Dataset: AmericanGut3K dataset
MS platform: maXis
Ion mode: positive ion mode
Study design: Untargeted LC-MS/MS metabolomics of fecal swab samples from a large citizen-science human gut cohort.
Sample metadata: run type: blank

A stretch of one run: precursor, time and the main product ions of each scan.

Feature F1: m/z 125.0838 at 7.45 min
84.0456 (96),
83.0591 (100)

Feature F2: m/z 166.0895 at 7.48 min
148.0830 (13),
139.0997 (6),
138.1070 (7),
125.9667 (8),
125.0909 (8),
125.0715 (20),
124.0873 (100),
84.0457 (6)

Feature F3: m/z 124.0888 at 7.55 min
124.0873 (100),
84.0431 (1),
83.0603 (6)

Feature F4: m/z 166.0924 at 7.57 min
151.0722 (7),
148.0877 (5),
142.9685 (8),
125.0699 (8),
124.0868 (100),
117.0716 (4),
108.9949 (4),
83.0855 (4),
83.0636 (5),
82.0273 (4)

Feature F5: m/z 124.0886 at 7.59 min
124.0863 (100),
106.0679 (2),
84.0434 (2),
83.0596 (5)

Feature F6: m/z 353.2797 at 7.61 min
349.3145 (10),
332.3058 (16),
331.3030 (100),
331.2525 (5),
329.2880 (4),
314.2943 (8),
313.2893 (26),
299.1813 (4),
256.9544 (4),
251.2817 (4),
251.1245 (4),
169.2011 (4),
155.1774 (4),
153.0932 (4),
147.0819 (8),
131.0880 (21),
118.0764 (6),
117.0753 (7),
115.0541 (4),
107.0546 (4),
99.0623 (4),
97.1000 (5),
95.0164 (11),
85.1022 (5),
85.0463 (4),
79.0222 (6),
77.0062 (10),
75.0262 (7)

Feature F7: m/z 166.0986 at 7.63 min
166.0997 (78),
136.0311 (5),
126.0787 (10),
125.9828 (6),
125.0676 (7),
124.0877 (100)

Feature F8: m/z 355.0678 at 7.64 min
353.3033 (19),
350.3285 (8),
349.3089 (13),
338.3370 (8),
333.3012 (7),
332.3057 (35),
331.3008 (100),
329.3044 (14),
313.2905 (15),
311.3266 (7),
310.3065 (7),
308.7930 (8),
286.0146 (7),
281.0882 (7),
268.9820 (18),
249.2689 (10),
153.0912 (9),
149.0936 (7),
147.0867 (22),
145.1057 (9),
131.0900 (8),
114.0931 (10),
113.0266 (7),
99.0634 (16),
91.0572 (10),
80.9947 (8),
77.0218 (9),
77.0060 (20)

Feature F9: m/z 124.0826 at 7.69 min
96.0477 (33),
84.0429 (35),
83.0570 (100)

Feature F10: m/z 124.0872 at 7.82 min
124.0868 (100),
107.0596 (1)

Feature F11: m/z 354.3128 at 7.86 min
354.3172 (60),
349.3136 (9),
345.0894 (4),
333.3072 (4),
332.3067 (13),
331.3028 (100),
324.1089 (4),
314.2962 (11),
313.2920 (20),
296.2874 (4),
295.2828 (4),
217.2015 (4),
152.1523 (4),
147.0835 (8),
132.0936 (4),
131.0896 (13),
123.1101 (4),
121.0673 (12),
117.0727 (12),
101.0615 (3),
99.0644 (4),
97.0469 (4),
95.0153 (20),
93.0337 (7),
85.1031 (4),
79.0161 (4),
77.0029 (6),
75.0257 (13)

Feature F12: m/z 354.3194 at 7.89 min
354.3205 (49),
350.3137 (6),
349.3402 (4),
349.3076 (6),
333.2997 (3),
332.3006 (18),
331.3033 (100),
313.2869 (21),
311.2701 (3),
296.2888 (4),
243.2182 (4),
205.1675 (4),
147.0837 (7),
142.1099 (4),
135.0845 (5),
131.0878 (12),
117.0704 (5),
114.0735 (3),
113.0775 (6),
113.0410 (3),
99.1177 (3),
99.0631 (5),
95.0143 (9),
93.0371 (5),
86.0506 (3),
85.1007 (4),
77.0055 (3),
75.0273 (10)

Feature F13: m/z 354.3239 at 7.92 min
354.3209 (44),
349.3148 (12),
338.3429 (5),
336.2989 (4),
332.3055 (11),
331.3026 (100),
321.2395 (6),
315.2916 (5),
313.8983 (4),
313.2878 (10),
265.2340 (4),
245.1116 (5),
227.1203 (4),
219.2097 (4),
212.1973 (4),
204.8888 (5),
153.0955 (4),
147.0811 (13),
141.0202 (4),
139.1502 (6),
131.0914 (19),
118.0697 (4),
117.0724 (13),
113.0755 (4),
95.0178 (8),
89.0419 (5),
77.0055 (12),
75.0234 (7)

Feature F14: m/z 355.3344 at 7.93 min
353.2665 (5),
350.3160 (9),
349.3106 (12),
340.0424 (5),
332.3066 (26),
331.3033 (100),
314.2901 (15),
313.2932 (29),
312.8297 (5),
277.2434 (5),
253.2409 (4),
227.1350 (5),
211.1674 (7),
209.2254 (5),
147.0809 (8),
128.0953 (5),
121.0684 (5),
117.0740 (6),
111.1257 (7),
103.0596 (6),
99.0606 (7),
96.0867 (5),
96.0143 (5),
95.0162 (18),
79.0230 (5),
77.0045 (10),
76.0254 (4),
75.0254 (10)

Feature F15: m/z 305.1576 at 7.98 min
305.1559 (100),
303.1586 (8),
303.1388 (8),
288.1461 (7),
286.9308 (5),
285.1848 (5),
277.8900 (6),
249.1388 (8),
248.2040 (7),
234.9860 (7),
212.2366 (6),
162.9062 (7),
143.0872 (6),
135.0572 (9)

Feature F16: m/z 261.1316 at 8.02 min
261.1331 (100),
242.8829 (9),
203.0541 (7),
202.9706 (8),
188.1149 (9),
179.0824 (5)

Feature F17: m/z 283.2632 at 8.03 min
283.2654 (100),
261.8741 (3),
259.8963 (2),
255.2290 (3),
255.1237 (2),
241.8932 (2),
226.0870 (3),
216.9614 (3),
213.8954 (3),
212.0990 (3),
193.1481 (2),
177.1119 (5),
169.1624 (3),
163.1490 (3),
139.1099 (3),
138.0589 (3),
133.0926 (4),
129.1295 (2),
111.0756 (4),
99.0459 (3),
97.1018 (3),
89.0604 (5),
88.0804 (3),
86.1014 (4)

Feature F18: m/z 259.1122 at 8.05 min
218.1232 (74),
201.9347 (68),
174.0871 (100),
95.0170 (94),
89.0578 (52)

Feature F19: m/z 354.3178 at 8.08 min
354.3185 (87),
350.3038 (5),
349.3135 (12),
333.6634 (5),
333.2982 (7),
332.3056 (26),
331.3021 (100),
314.2919 (6),
313.2956 (37),
310.3100 (4),
295.2803 (4),
234.7867 (4),
233.1820 (4),
173.1357 (3),
155.1783 (3),
153.1607 (4),
149.0986 (6),
147.0839 (18),
131.0885 (6),
125.1319 (4),
117.0711 (11),
112.0631 (4),
100.0664 (7),
99.0616 (5),
95.0156 (21),
81.0742 (4),
77.0059 (6),
75.0274 (12)

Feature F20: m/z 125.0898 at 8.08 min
116.9280 (56),
107.0592 (53),
83.0588 (100),
75.0347 (71)

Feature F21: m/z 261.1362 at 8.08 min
254.1534 (100),
152.0560 (89)

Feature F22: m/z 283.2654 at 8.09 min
283.2638 (100),
278.9573 (4),
260.8911 (5),
244.1207 (8),
242.2885 (5),
238.1435 (6),
231.9032 (11),
227.2008 (5),
199.1676 (17),
191.1370 (7),
171.1373 (8),
143.9867 (9),
133.0897 (6),
129.1000 (8),
101.0566 (10),
81.0719 (15)

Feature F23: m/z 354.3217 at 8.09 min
354.3219 (34),
349.3076 (6),
338.3502 (4),
337.3174 (5),
333.3016 (14),
332.3062 (23),
331.3026 (100),
331.1623 (5),
313.2922 (32),
293.9143 (4),
281.0683 (4),
245.1945 (4),
232.0658 (4),
229.1913 (5),
181.2013 (6),
167.1129 (4),
147.0870 (10),
131.0888 (16),
122.0679 (4),
117.0731 (9),
107.0557 (9),
95.0180 (8),
94.0386 (4),
91.0593 (4),
85.8953 (5),
83.0858 (4),
77.0051 (17),
75.0257 (10)

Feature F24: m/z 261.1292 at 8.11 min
261.1281 (100),
244.1187 (6),
197.9196 (6),
175.0612 (8),
116.0690 (10)

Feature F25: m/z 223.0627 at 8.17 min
223.0617 (100),
206.1991 (14),
201.9843 (24),
200.9739 (18),
198.9560 (13),
177.9508 (12),
169.9442 (16),
159.9468 (18),
155.9715 (28),
153.9624 (17),
137.9691 (11),
121.0985 (15),
119.9444 (11)

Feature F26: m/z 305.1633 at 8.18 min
303.1379 (84),
303.0921 (39),
303.0554 (61),
300.9247 (82),
282.8440 (31),
275.1417 (51),
204.0717 (41),
200.1739 (43),
147.1177 (55),
92.0587 (33),
89.0605 (100)

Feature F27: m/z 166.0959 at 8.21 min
166.0974 (100),
152.0247 (4),
149.0765 (7),
148.0831 (5),
125.0864 (12),
124.0872 (68),
86.0555 (4),
83.0603 (4)

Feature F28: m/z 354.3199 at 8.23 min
354.3152 (41),
352.2269 (5),
350.3023 (7),
349.3109 (10),
334.2942 (9),
332.3042 (27),
331.3037 (100),
316.2119 (5),
315.2830 (7),
314.6814 (5),
314.3311 (7),
314.2926 (11),
313.2895 (15),
311.1779 (4),
295.2846 (5),
285.8153 (4),
280.1601 (4),
175.1518 (5),
153.1154 (5),
147.0850 (14),
131.0912 (7),
129.1010 (5),
121.0690 (5),
117.0722 (13),
114.0788 (8),
109.0991 (5),
95.0182 (8),
77.0048 (11)

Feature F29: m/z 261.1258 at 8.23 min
219.1653 (100),
216.1062 (56),
201.0801 (51),
176.0937 (61),
160.9079 (46),
80.9462 (68)

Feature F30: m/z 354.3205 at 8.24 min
350.3369 (5),
349.3177 (11),
332.3058 (27),
331.3000 (100),
315.2904 (5),
314.3095 (5),
313.3788 (5),
313.2943 (43),
312.2877 (5),
312.1349 (5),
297.2923 (5),
285.0099 (5),
255.1641 (5),
166.1775 (5),
149.0979 (7),
147.0807 (5),
143.0880 (5),
139.0775 (5),
131.0844 (4),
118.0248 (4),
117.0763 (5),
113.0778 (4),
99.0655 (5),
95.0156 (7),
83.0841 (4),
79.0192 (8),
77.0008 (5),
75.0281 (5)

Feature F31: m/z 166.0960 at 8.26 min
166.0992 (100),
150.0607 (3),
125.0892 (16),
125.0702 (7),
124.0867 (81),
122.0714 (4),
85.0424 (3),
83.0610 (8)

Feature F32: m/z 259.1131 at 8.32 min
259.1139 (100),
202.0968 (11),
201.8674 (18),
137.9666 (24)

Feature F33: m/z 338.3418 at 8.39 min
338.3439 (100),
321.3168 (12),
303.2863 (7),
289.3515 (8),
282.0558 (5),
237.1111 (7),
213.2033 (6),
171.1916 (6),
171.1332 (5),
170.1533 (7),
163.1497 (5),
141.1171 (7),
136.1199 (6),
128.1098 (7),
125.1219 (6),
118.0176 (6),
111.1277 (7),
111.0831 (6),
109.1044 (6),
107.0854 (6),
103.0773 (5),
97.1042 (6),
95.0850 (4),
90.0650 (5),
89.0555 (5),
83.0839 (5),
83.0500 (6),
81.0701 (10)

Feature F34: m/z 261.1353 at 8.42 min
261.1315 (100),
221.1176 (7),
175.1485 (7)

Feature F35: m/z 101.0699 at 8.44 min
101.0705 (100),
100.0744 (17)

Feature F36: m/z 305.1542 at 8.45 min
305.1559 (100),
303.1407 (11),
268.1989 (5),
256.2614 (8),
222.1226 (7),
199.1694 (9),
150.9459 (5)

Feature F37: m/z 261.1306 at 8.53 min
261.1331 (100),
242.1565 (4),
209.0846 (5)

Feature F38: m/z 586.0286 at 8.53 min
584.4027 (20),
559.0217 (38),
558.0172 (100),
548.4504 (12),
522.7011 (12),
479.2519 (11),
476.9945 (14),
475.9950 (42),
461.7875 (18),
455.9757 (17),
441.3183 (11),
393.9731 (27),
362.7605 (11),
332.9443 (13),
290.0103 (13),
287.9537 (20),
281.6967 (10),
273.0270 (14),
270.9136 (13),
270.2896 (12),
269.2047 (14),
245.9440 (11),
243.9404 (11),
241.9463 (18),
240.8926 (10),
169.0317 (11),
125.9910 (26),
87.0424 (11)

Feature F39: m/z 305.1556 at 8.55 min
305.1539 (100),
303.2110 (6),
303.1450 (35),
286.1386 (7),
277.2227 (7),
215.7719 (6),
213.2482 (10),
199.1769 (6),
191.0898 (5)

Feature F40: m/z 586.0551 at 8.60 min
586.0464 (100),
583.3951 (16),
569.4282 (11),
559.0242 (16),
558.0188 (53),
557.9526 (8),
503.0516 (9),
495.9677 (7),
475.9928 (9),
455.9873 (13),
413.9772 (9),
393.9800 (14),
391.9714 (7),
349.9726 (12),
342.1580 (8),
331.9641 (7),
310.9587 (7),
287.9365 (8),
274.9251 (7),
269.9381 (17),
240.8971 (8),
227.9276 (8),
214.1646 (9),
206.9671 (7),
204.9749 (10),
191.9619 (7),
125.9929 (8),
89.0598 (10)

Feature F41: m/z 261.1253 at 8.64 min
259.1149 (55),
236.8858 (61),
164.1028 (68),
152.1006 (100)

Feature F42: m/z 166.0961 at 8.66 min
166.0970 (100),
163.0888 (5),
149.0686 (3),
142.9685 (5),
132.0504 (3),
125.0878 (11),
124.0870 (85),
123.0889 (4),
119.0429 (4),
97.0753 (5),
84.0768 (3)

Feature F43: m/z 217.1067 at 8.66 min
217.1037 (100),
180.1758 (10),
169.0853 (8),
149.1094 (8),
136.0392 (5),
118.0846 (7),
87.0434 (5)

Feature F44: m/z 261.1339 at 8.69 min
261.1317 (100),
259.3034 (4),
259.2502 (5),
219.0954 (3),
200.2005 (4),
187.1133 (5),
179.0961 (4)

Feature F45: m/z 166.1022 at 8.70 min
150.0677 (4),
149.0846 (4),
148.0901 (5),
143.9713 (6),
126.0727 (5),
125.0699 (15),
124.0871 (100),
123.8448 (4),
85.0390 (9),
84.0462 (19)

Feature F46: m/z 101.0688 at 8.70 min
101.0698 (100),
100.0744 (25)

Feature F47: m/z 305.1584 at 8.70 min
305.1593 (100),
303.1442 (14),
301.3371 (7),
291.1385 (5),
287.1125 (6),
236.1114 (4),
212.8713 (9),
212.2374 (5),
169.0552 (8),
91.0530 (11)

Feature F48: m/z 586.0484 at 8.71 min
586.0473 (100),
584.4774 (4),
583.2158 (6),
563.3472 (8),
559.5459 (7),
559.0160 (17),
558.0137 (65),
552.3978 (5),
541.9438 (4),
529.2006 (6),
493.9981 (5),
475.9983 (6),
415.7922 (5),
373.9644 (4),
347.1824 (5),
311.9601 (5),
299.3165 (5),
298.2956 (6),
287.9347 (5),
247.8643 (5),
240.2695 (5),
229.9527 (7),
225.9342 (8),
211.0406 (4),
208.9219 (4),
183.9787 (6),
125.9875 (5),
115.1107 (5)

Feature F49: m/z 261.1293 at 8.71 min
261.1317 (100),
171.1307 (14),
153.0426 (7),
126.0691 (4),
106.0674 (6),
94.0663 (9)

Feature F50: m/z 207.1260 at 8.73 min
207.1224 (100),
191.1480 (12),
180.1100 (7),
166.0957 (32),
165.1133 (75),
165.0777 (12),
153.1102 (5),
150.0670 (18),
148.0887 (12),
133.0903 (9),
133.0421 (7),
132.0574 (6),
125.0915 (8),
124.0878 (10),
85.0471 (8)

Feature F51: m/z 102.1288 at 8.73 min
102.1272 (100),
85.0287 (4)
